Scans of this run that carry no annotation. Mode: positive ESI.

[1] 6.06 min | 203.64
- s > 33 %: 161.1243 / 174.9569 / 176.0810 / 185.0325 / 186.0410
- m 8–33 %: 126.0211 / 157.1226 / 158.0178 / 162.0541 / 187.1221

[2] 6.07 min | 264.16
- s > 33 %: 246.0486
- m 8–33 %: 204.1634 / 218.1171 / 220.0270 / 232.0396 / 247.0709
- w ≤ 8 %: 190.0370 / 201.0672 / 219.0810 / 228.0492

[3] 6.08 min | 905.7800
- s > 33 %: 657.7348 / 771.3212 / 783.1354 / 813.1227 / 814.9867 / 886.8461 / 887.3856 / 888.0661
- m 8–33 %: 688.3341 / 827.3643

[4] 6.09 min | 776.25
- s > 33 %: 731.9360 / 758.0820
- m 8–33 %: 596.1852 / 628.1081 / 688.1304 / 715.2722 / 722.7063 / 726.8204 / 733.9698 / 758.8535

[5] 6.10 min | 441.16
- s > 33 %: 423.1157
- m 8–33 %: 395.0367 / 397.1506 / 405.0555 / 422.3476 / 424.0395
- w ≤ 8 %: 377.0380 / 379.1645 / 396.1957 / 398.1942

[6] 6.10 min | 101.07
- s > 33 %: 58.9655 / 59.8921 / 82.8876
- m 8–33 %: 72.9447 / 74.0049 / 84.0154
- w ≤ 8 %: 56.9508 / 69.0833 / 72.0697

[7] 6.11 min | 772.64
- s > 33 %: 754.1662
- m 8–33 %: 691.9047 / 710.1978 / 728.3853 / 732.8088 / 736.6641 / 741.7112 / 749.5454 / 755.1308 / 760.8386

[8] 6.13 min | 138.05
- s > 33 %: 95.9055 / 96.9136 / 110.0676 / 110.9989 / 119.9368 / 120.8765
- m 8–33 %: 71.9230 / 82.0359
- w ≤ 8 %: 68.9981 / 93.0142

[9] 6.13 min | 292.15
- s > 33 %: 274.1392
- m 8–33 %: 220.0606 / 228.0529 / 232.0721 / 233.1226 / 246.1084 / 248.2149 / 264.2015 / 273.1369 / 275.0468

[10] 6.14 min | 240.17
- s > 33 %: 154.0435 / 222.0655
- m 8–33 %: 194.0395 / 204.0639 / 223.1537
- w ≤ 8 %: 180.0552 / 195.0938 / 196.1952 / 208.1914 / 212.2268

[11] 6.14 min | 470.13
- s > 33 %: 451.1425 / 452.0894
- m 8–33 %: 408.0830 / 425.1074 / 433.1218 / 434.1677 / 434.9188 / 453.0968
- w ≤ 8 %: 423.9867 / 426.1593

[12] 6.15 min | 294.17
- s > 33 %: 276.1691
- m 8–33 %: 230.1882 / 234.2148 / 248.1158 / 250.1927 / 258.1554 / 275.2249 / 277.1541
- w ≤ 8 %: 232.1435 / 249.2108

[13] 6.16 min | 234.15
- s > 33 %: 216.0183
- m 8–33 %: 188.0714 / 190.1911 / 206.0677 / 217.0208
- w ≤ 8 %: 161.0836 / 162.1723 / 174.1012 / 191.9931 / 225.0766

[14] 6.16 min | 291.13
- s > 33 %: 273.0569
- m 8–33 %: 231.0872 / 244.9977 / 246.1063 / 247.0383 / 272.0886 / 274.0435
- w ≤ 8 %: 229.0993 / 232.1637 / 255.1255

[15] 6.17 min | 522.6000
- s > 33 %: 504.1176 / 505.0472
- m 8–33 %: 476.1499 / 478.1243 / 479.2218 / 486.1690 / 487.1354
- w ≤ 8 %: 460.1149 / 462.1889 / 477.3219

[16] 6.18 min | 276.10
- s > 33 %: 230.1459 / 258.0759
- m 8–33 %: 216.1138 / 217.1600 / 232.1535 / 234.0509 / 240.0659 / 248.0506 / 257.1126 / 259.1100

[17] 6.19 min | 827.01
- s > 33 %: 808.2025 / 808.9517
- m 8–33 %: 621.1079 / 709.9081 / 742.3935 / 762.0812 / 781.4522 / 782.2071 / 783.2372 / 790.8497

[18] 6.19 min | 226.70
- s > 33 %: 208.0626 / 209.0355
- m 8–33 %: 166.0579 / 180.1293 / 180.9956 / 182.1491 / 183.1172 / 184.0700 / 199.0734 / 210.0818

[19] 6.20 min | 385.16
- s > 33 %: 367.0485
- m 8–33 %: 339.0804 / 341.1153 / 349.1042 / 367.9986
- w ≤ 8 %: 321.1488 / 323.2426 / 325.1985 / 340.1642 / 376.3403

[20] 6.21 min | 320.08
- s > 33 %: 302.1250
- m 8–33 %: 230.0145 / 258.0190 / 274.0973 / 276.2351 / 284.0889 / 301.0937 / 303.0008
- w ≤ 8 %: 260.0622 / 275.1831

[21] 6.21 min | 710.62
- s > 33 %: 666.2026 / 692.1711 / 693.2254
- m 8–33 %: 647.4861 / 650.5303 / 657.1669 / 673.7964 / 674.3040 / 694.1670
- w ≤ 8 %: 630.3322

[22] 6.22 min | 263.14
- s > 33 %: 245.1136
- m 8–33 %: 217.1646 / 219.0762 / 235.2361 / 244.1285 / 245.9806
- w ≤ 8 %: 201.0782 / 203.0424 / 221.0554 / 227.1375

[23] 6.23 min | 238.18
- s > 33 %: 220.0406
- m 8–33 %: 168.0924 / 178.0709 / 192.0948 / 196.0526 / 210.1598 / 221.1091
- w ≤ 8 %: 164.1229 / 194.0818 / 206.2339

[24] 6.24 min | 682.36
- s > 33 %: 664.1181 / 665.0026
- m 8–33 %: 540.3915 / 620.1367 / 637.3809 / 638.3202 / 650.6606
- w ≤ 8 %: 477.3729 / 534.4900 / 654.2722

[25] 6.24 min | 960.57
- s > 33 %: 539.9573 / 712.3131 / 879.1590 / 942.1451
- m 8–33 %: 298.0149 / 473.4999 / 516.1487 / 601.9158 / 765.8141 / 924.1563

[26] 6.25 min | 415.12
- s > 33 %: 397.0751
- m 8–33 %: 368.9460 / 371.2472 / 379.1167 / 396.1357 / 398.1931
- w ≤ 8 %: 370.1214 / 372.0629 / 378.1301 / 379.9966

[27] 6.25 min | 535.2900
- s > 33 %: 517.1335
- m 8–33 %: 499.0670 / 500.1151 / 518.0969
- w ≤ 8 %: 471.1320 / 474.2243 / 481.2614 / 489.0590 / 491.3920 / 492.2202

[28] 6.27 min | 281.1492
- s > 33 %: 146.9974 / 263.0796
- m 8–33 %: 165.0411 / 237.0943 / 262.2101 / 264.0873
- w ≤ 8 %: 221.1375 / 235.0841 / 245.0801 / 253.1457

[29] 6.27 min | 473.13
- s > 33 %: 454.1940 / 455.1417
- m 8–33 %: 427.0495 / 428.1792 / 429.1401 / 436.2139 / 437.0671 / 438.0853 / 441.2698 / 456.0668

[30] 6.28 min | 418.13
- s > 33 %: 400.1661
- m 8–33 %: 356.1970 / 372.1622 / 374.1869 / 382.1860 / 383.0004 / 399.1974 / 401.0823
- w ≤ 8 %: 355.0215 / 358.2362

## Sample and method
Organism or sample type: Spheciospongia vesparium
Instrument: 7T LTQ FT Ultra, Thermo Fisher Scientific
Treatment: inhalant reef water
Method: reverse phase LC, positive ESI, FT-ICR
Setting: near-shore hard bottom reef
Material: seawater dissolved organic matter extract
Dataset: MetaboLights MTBLS281 - GNPS Sponge exhalent seawater contains a unique chemical profile of dissolved organic matter
Keywords: Coral reef sea water
Accession: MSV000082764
